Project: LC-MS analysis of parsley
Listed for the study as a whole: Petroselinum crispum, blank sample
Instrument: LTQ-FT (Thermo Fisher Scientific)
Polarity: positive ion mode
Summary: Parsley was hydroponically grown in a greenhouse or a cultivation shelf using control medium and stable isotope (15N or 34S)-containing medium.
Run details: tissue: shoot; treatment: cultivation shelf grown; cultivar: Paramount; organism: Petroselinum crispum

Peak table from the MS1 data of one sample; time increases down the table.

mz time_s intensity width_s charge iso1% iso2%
599.3932 4398 6.3e4 23 1 52 -
368.5775 4398 4.5e4 28 - - -
614.3125 4402 6.3e4 8 - - -
789.7870 4404 3.8e4 13 - - -
476.2769 4412 9.0e4 17 1 26 -
259.1804 4436 9.7e4 19 1 17 -
253.0858 4449 1.0e5 32 - - -
614.2992 4496 7.4e4 8 - - -
552.8718 4496 6.3e4 12 - - -
691.0843 4496 6.0e4 8 - - -
233.0442 4496 3.9e4 12 - - -
492.6110 4500 6.7e4 8 - - -
650.2227 4500 5.9e4 18 1 53 -
203.0327 4500 5.1e4 10 - - -
622.1592 4502 6.9e4 13 2 65 -
671.1526 4502 5.5e4 17 - - -
633.1959 4502 4.7e4 13 - - -
233.0445 4502 4.4e4 10 - - -
287.0865 4504 1.3e5 8 - - -
492.6117 4504 1.2e5 8 2 45 -
641.2606 4504 8.0e4 18 1 34 -
765.2003 4504 6.7e4 10 2 74 -
289.0954 4504 5.4e4 11 - - -
328.1173 4506 1.1e5 12 - - -
394.8979 4506 7.2e4 24 - - -
460.7137 4506 5.0e4 17 - - -
893.7358 4506 4.5e4 10 2 57 -
590.2010 4506 3.7e4 7 - - -
603.1858 4508 1.4e5 19 1 42 -
607.1540 4508 1.4e5 19 2 54 -
1122.3589 4508 9.6e4 35 - - -
1125.8736 4508 8.9e4 30 - - -
630.1448 4508 6.1e4 14 2 72 -
368.5715 4508 5.9e4 24 - - -
612.6613 4508 5.6e4 10 - - -
425.2740 4508 4.8e4 10 - - -
751.1892 4508 3.9e4 14 - - -
614.2617 4509 1.3e5 8 - - -
1124.1133 4509 1.2e5 35 - - -
1127.6393 4509 9.7e4 32 - - -
